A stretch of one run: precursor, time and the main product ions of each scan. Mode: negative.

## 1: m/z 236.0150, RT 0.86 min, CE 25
  168.027 1000
  236.015 125
  103.919 48
  124.006 41

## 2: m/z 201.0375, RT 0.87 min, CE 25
  89.023 1000
  201.038 104
  139.112 48
  99.924 47
  183.102 36
  115.020 28

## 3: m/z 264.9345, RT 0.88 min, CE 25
  112.984 1000
  114.023 176
  221.090 30
  253.055 22

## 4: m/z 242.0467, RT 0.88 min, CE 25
  97.930 1000
  225.149 931
  174.059 889
  171.967 700
  181.159 372
  168.042 343
  153.957 185
  242.047 174
  131.081 140
  152.995 136
  168.027 133
  174.087 110
  78.957 81
  89.022 56
  107.115 47

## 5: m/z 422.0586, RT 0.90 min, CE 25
  97.480 1000
  169.134 667
  259.157 637
  236.467 605
  139.071 598
  274.606 597
  97.475 593
  146.608 584
  98.750 512

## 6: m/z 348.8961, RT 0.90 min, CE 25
  112.984 1000
  97.476 80
  161.637 70
  334.539 69
  167.243 57
  143.674 53

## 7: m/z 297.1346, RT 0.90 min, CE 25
  163.061 1000
  101.023 564
  297.134 364
  145.061 211
  85.028 186
  263.314 154
  79.076 143

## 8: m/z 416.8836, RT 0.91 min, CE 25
  112.984 1000
  97.481 310
  97.475 263
  180.972 194
  249.072 156
  115.696 141
  299.601 138
  98.165 134

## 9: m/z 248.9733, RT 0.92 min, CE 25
  248.973 1000
  112.984 16

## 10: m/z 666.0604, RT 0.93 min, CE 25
  666.060 1000
  226.151 12
  340.222 10
  132.829 9

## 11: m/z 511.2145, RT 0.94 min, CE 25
  511.214 1000
  113.925 144
  98.937 43
  114.933 39
  115.919 36
  423.729 16
  218.989 16
  112.985 15
  88.890 13

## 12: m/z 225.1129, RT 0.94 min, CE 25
  163.112 1000
  225.113 537
  181.134 269
  181.159 205
  181.122 196
  124.052 134
  89.022 109
  181.064 94
  179.055 83
  211.206 70

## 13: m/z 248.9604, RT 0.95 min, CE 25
  112.984 1000

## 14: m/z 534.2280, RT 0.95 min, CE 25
  158.975 1000
  115.919 984
  100.932 392
  278.799 93
  217.107 91
  181.915 80

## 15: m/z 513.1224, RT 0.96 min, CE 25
  115.919 1000
  100.932 350
  116.927 306
  513.122 114
  196.954 45
  361.039 36
  99.924 35

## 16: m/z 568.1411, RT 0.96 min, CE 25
  99.924 1000
  498.136 744
  568.137 47
  411.299 39
  232.988 33
  309.744 33
  115.920 33
  121.046 30

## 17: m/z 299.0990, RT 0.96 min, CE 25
  239.041 1000
  196.994 337
  299.099 162
  257.052 160
  154.947 109
  284.033 77
  272.947 65

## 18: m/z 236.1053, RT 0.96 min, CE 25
  236.105 1000
  168.027 447
  103.919 170
  146.938 87
  192.116 59
  87.924 46
  102.947 29
  155.983 26
  226.809 21
  85.867 21
  156.101 20

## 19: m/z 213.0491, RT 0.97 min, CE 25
  145.061 1000
  153.054 85
  127.050 51
  169.123 29
  118.923 21
  128.034 21

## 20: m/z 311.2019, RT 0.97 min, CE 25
  311.199 1000
  149.096 162
  158.975 159
  115.920 133
  174.955 120
  100.932 91
  265.150 77
  293.212 41
  90.106 27

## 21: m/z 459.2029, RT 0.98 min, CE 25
  102.955 1000
  206.897 984
  222.872 690
  165.829 591
  315.114 583
  299.283 576
  225.831 533
  168.220 529
  95.112 505

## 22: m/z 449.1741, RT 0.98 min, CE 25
  112.984 1000
  213.048 654
  212.843 366
  252.827 346
  145.061 329
  75.010 324
  195.768 307
  146.955 298
  109.057 269

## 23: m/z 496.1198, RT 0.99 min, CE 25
  496.119 1000
  116.927 73
  99.924 60
  115.919 57
  123.059 20
  275.009 20
  224.055 18
  103.997 18
  255.756 18
  232.022 18

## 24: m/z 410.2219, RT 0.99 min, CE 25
  174.956 1000
  297.916 903
  126.098 858
  223.098 836

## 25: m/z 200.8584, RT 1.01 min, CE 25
  200.859 1000
  99.924 185
  116.927 27
  139.112 23
  115.919 22
  89.022 19
  157.086 12
  183.102 12
  75.007 10
  97.027 10
  112.939 6
  100.932 6

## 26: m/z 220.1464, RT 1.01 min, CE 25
  220.147 1000
  101.997 5
  115.919 5

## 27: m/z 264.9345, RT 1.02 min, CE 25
  96.959 1000
  112.984 247

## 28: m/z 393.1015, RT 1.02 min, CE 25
  393.101 1000
  171.946 440
  99.924 187
  116.927 167
  320.074 124
  336.031 68
  363.908 46
  91.113 39

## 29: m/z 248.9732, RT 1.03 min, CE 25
  248.973 1000
  112.984 27

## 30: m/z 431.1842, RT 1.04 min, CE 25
  158.975 1000
  406.450 643
  95.975 570
  299.931 559

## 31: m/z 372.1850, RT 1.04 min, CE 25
  115.919 1000
  100.932 388
  116.927 233
  372.185 106
  236.015 87
  312.165 56
  354.177 48
  168.027 24

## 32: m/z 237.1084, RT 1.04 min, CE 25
  237.109 1000
  193.121 105
  219.097 38

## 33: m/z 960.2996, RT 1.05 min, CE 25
  892.309 1000
  498.138 437
  99.924 426
  581.426 262
  581.345 248
  581.500 216
  343.992 175
  748.808 172

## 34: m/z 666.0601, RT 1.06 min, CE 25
  666.060 1000
  565.497 21
  494.387 19
  636.066 18
  142.080 17
  285.316 15

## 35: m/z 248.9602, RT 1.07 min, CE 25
  112.984 1000

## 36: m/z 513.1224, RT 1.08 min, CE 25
  115.919 1000
  100.932 342
  116.927 284
  513.122 149
  196.954 40
  495.114 27
  99.924 22

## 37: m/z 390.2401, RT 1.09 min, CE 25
  390.240 1000
  112.127 32
  350.651 29
  231.986 29
  146.094 28

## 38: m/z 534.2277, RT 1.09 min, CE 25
  158.975 1000
  115.919 941
  521.777 887
  199.779 780
  84.093 719
  137.081 700
  182.920 612
  353.887 594

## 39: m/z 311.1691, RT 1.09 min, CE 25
  311.169 1000
  158.974 126
  115.919 83
  174.956 77
  100.932 48
  293.212 41
  76.074 26
  164.113 24

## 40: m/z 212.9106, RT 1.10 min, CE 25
  212.910 1000
  118.923 956
  145.061 370
  197.991 64
  169.123 63
  169.087 61
  168.986 56
  151.077 48

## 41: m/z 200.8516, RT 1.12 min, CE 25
  99.924 1000
  139.112 32
  115.919 32

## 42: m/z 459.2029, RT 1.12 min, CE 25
  431.389 1000
  134.034 930
  110.792 904
  208.427 858
  82.336 842
  80.824 832

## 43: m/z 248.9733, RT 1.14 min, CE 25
  248.973 1000
  249.027 7
  248.919 7
  249.016 6

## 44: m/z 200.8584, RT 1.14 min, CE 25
  200.859 1000
  99.924 197
  139.112 6

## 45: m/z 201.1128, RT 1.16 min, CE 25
  99.924 1000
  201.112 145
  100.924 60
  139.112 40
  115.919 31
  183.103 31
  75.007 20

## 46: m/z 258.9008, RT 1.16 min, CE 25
  200.858 1000
  99.924 191

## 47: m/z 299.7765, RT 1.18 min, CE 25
  299.776 1000
  199.850 523
  186.007 114
  190.172 105

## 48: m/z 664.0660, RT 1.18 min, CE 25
  664.064 1000
  581.397 395
  581.311 352
  564.924 195
  573.067 195
  94.131 187
  122.068 187
  164.157 186

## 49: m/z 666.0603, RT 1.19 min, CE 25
  666.060 1000
  447.672 10
  161.057 7
  277.034 6

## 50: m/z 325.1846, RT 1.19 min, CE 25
  325.184 1000
  92.083 34
  259.055 33
  220.845 29
  296.944 29
  87.007 25

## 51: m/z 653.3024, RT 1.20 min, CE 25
  653.303 1000
  206.026 103
  292.407 95
  97.477 93
  150.791 86
  211.373 79
  198.636 79
  79.034 75

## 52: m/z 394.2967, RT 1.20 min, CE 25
  97.477 1000
  280.488 818
  271.490 715
  179.747 705
  315.605 654
  210.498 623
  93.457 612

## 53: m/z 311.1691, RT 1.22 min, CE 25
  311.170 1000
  174.956 158
  158.975 74
  115.919 63
  205.765 62
  99.130 58
  191.091 56

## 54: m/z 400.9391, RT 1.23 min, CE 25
  115.920 1000
  100.932 591
  309.166 439
  187.184 417
  180.956 409
  101.120 404

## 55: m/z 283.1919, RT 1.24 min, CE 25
  283.191 1000
  80.473 394
  97.479 392
  113.325 379
  98.559 341

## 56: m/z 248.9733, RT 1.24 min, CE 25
  248.973 1000
  248.919 7
  249.027 7
  249.016 6

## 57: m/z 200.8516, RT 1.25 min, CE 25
  99.924 1000
  139.112 40

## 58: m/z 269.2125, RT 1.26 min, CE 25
  269.212 1000
  76.008 89
  115.919 70

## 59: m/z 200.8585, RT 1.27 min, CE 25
  200.859 1000
  99.924 195
  139.112 10

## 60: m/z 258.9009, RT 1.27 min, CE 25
  200.858 1000
  99.924 202

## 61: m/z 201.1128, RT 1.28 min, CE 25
  99.924 1000
  201.113 118
  100.925 56
  139.112 34
  115.920 22

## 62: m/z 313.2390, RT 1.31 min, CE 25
  115.919 1000
  144.922 609
  75.007 594
  313.239 499
  100.932 455
  200.859 183
  290.016 153

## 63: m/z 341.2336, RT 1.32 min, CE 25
  222.840 1000
  115.920 634
  158.975 577
  100.932 298
  297.244 91
  223.841 89
  199.851 68
  99.924 46
  159.975 41
  222.863 36
  75.007 34
  116.927 33
  341.235 24
  116.920 22

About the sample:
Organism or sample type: Homo sapiens
Acquired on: Thermo Q Exactive Orbitrap
Sample: blank injection
Study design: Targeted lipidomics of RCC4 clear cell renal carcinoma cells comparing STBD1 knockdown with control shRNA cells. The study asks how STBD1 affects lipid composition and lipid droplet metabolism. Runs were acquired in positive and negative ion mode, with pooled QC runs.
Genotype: control shRNA (shNC)
Extract: methanol-chloroform lipid extraction
Material: renal cancer cells
Medium: DMEM with 10% fetal bovine serum
Method: negative ion mode
Strain: RCC4
Study: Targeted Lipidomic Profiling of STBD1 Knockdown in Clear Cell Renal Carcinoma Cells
